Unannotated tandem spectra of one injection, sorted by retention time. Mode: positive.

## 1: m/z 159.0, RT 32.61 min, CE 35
97.0 100 / 101.0 3 / 114.9 18 / 117.1 4 / 118.1 10 / 129.0 9 / 131.0 3

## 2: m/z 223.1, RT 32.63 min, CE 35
183.1 3 / 207.1 100 / 208.1 22 / 209.1 9

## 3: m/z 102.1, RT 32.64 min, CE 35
60.2 45 / 74.2 7 / 81.6 100 / 89.8 4 / 90.5 30 / 102.1 3

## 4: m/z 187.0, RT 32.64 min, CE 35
88.2 2 / 97.0 17 / 115.1 32 / 125.0 26 / 129.0 9 / 142.3 4 / 143.1 20 / 145.9 100 / 163.9 8 / 169.1 2

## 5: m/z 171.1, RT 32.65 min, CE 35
72.1 15 / 89.1 100 / 130.1 4 / 143.2 3 / 153.2 6

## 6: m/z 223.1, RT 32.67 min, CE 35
183.1 2 / 207.1 100 / 208.1 15 / 209.0 9

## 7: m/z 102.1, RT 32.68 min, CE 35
60.2 53 / 74.3 6 / 81.7 100 / 90.4 32 / 102.1 2

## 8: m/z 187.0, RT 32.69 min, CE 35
97.0 16 / 115.0 27 / 124.9 24 / 129.0 8 / 135.9 2 / 143.0 20 / 146.0 100 / 164.0 8

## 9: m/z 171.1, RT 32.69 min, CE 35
72.2 14 / 89.1 100 / 130.1 2 / 153.1 6

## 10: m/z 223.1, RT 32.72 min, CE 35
207.1 100 / 208.1 21 / 209.1 9

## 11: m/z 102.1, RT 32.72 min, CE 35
60.2 36 / 74.2 4 / 81.6 100 / 89.9 4 / 90.5 21

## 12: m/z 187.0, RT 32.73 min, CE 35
88.2 3 / 97.0 17 / 115.0 28 / 125.0 23 / 129.0 7 / 142.4 4 / 143.1 21 / 145.9 100 / 164.0 6 / 169.2 2

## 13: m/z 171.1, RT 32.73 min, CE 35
72.1 13 / 73.2 3 / 89.1 100 / 130.0 5 / 153.1 6

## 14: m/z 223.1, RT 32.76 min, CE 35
207.1 100 / 208.1 20 / 209.1 8

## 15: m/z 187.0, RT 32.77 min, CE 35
88.1 3 / 97.1 14 / 115.0 27 / 125.1 24 / 129.1 9 / 135.9 2 / 142.5 4 / 143.1 19 / 146.0 100 / 164.0 7

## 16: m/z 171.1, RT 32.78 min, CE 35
72.1 14 / 89.1 100 / 129.1 3 / 130.0 4 / 135.2 2 / 153.1 6

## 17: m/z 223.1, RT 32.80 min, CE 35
207.1 100 / 208.1 18 / 209.1 8

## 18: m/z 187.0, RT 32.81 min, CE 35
88.1 3 / 97.0 17 / 115.0 26 / 125.0 24 / 129.0 9 / 142.2 3 / 143.0 21 / 144.9 2 / 146.0 100 / 164.0 9

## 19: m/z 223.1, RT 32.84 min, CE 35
207.1 100 / 208.1 19 / 209.0 9

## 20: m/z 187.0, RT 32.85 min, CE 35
88.1 3 / 97.0 15 / 115.0 29 / 125.1 25 / 129.0 10 / 142.3 4 / 143.0 20 / 145.9 100 / 163.9 7

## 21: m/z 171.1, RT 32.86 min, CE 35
72.1 17 / 89.1 100 / 130.1 5 / 143.1 3 / 153.1 7

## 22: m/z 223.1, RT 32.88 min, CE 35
183.1 2 / 207.0 100 / 208.1 19 / 209.1 8

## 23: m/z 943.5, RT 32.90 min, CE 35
284.2 31 / 423.1 53 / 441.4 27 / 561.4 34 / 583.3 53 / 617.4 59 / 731.8 36 / 796.3 16 / 797.2 58 / 807.2 33 / 811.7 90 / 880.0 44 / 924.5 100

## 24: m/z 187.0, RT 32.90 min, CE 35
88.1 4 / 97.1 16 / 115.0 32 / 125.0 26 / 129.0 9 / 142.2 2 / 143.1 23 / 146.0 100 / 164.0 9 / 169.0 2

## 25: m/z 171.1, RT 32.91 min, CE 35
72.1 16 / 89.1 100 / 130.1 5 / 153.2 5

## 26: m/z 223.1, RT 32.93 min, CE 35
182.9 2 / 207.1 100 / 208.1 20 / 209.0 8

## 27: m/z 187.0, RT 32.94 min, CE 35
88.2 4 / 97.0 18 / 115.0 32 / 125.1 27 / 129.0 11 / 142.3 4 / 143.0 22 / 145.9 100 / 163.9 9

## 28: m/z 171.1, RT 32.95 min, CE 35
72.2 13 / 89.2 100 / 130.0 7 / 153.2 5

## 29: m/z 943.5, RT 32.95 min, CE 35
599.4 69 / 619.7 32 / 797.3 53 / 817.1 45 / 823.3 20 / 870.4 29 / 896.7 16 / 899.5 11 / 920.1 100 / 925.0 78 / 925.9 13

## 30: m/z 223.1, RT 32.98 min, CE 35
207.1 100 / 209.0 9

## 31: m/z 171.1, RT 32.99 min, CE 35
72.1 18 / 89.2 100 / 129.5 2 / 130.2 3 / 153.3 7

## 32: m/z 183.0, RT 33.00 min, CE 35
123.2 7 / 139.1 11 / 142.0 100 / 159.8 2 / 165.1 4

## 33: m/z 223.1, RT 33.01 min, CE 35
183.1 2 / 207.1 100 / 208.1 17 / 209.0 9

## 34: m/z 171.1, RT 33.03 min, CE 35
72.1 18 / 89.1 100 / 130.1 4 / 153.2 8

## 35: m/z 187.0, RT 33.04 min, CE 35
88.2 4 / 97.1 15 / 115.0 29 / 125.1 24 / 129.0 10 / 136.0 2 / 142.2 3 / 143.1 19 / 146.0 100 / 164.0 6 / 169.2 2

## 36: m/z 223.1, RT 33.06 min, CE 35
207.1 100 / 208.1 19 / 209.1 9

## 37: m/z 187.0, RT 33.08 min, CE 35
88.2 4 / 97.1 17 / 115.0 30 / 125.0 26 / 129.1 9 / 143.0 24 / 146.0 100 / 164.1 9

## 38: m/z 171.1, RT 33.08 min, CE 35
72.2 15 / 89.2 100 / 129.8 5 / 153.1 7

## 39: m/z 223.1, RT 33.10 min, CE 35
183.1 2 / 207.1 100 / 208.1 20 / 209.1 9

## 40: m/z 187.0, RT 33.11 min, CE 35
88.2 3 / 97.1 17 / 115.0 31 / 125.0 24 / 128.9 9 / 143.1 24 / 146.0 100 / 159.1 3 / 164.0 8 / 169.3 2

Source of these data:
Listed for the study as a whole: Physcomitrium patens, blank sample
MS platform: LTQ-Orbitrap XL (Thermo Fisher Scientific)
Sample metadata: tissue: gametophore; strain: Gransden; treatment: control; organism: Physcomitrium patens
Title: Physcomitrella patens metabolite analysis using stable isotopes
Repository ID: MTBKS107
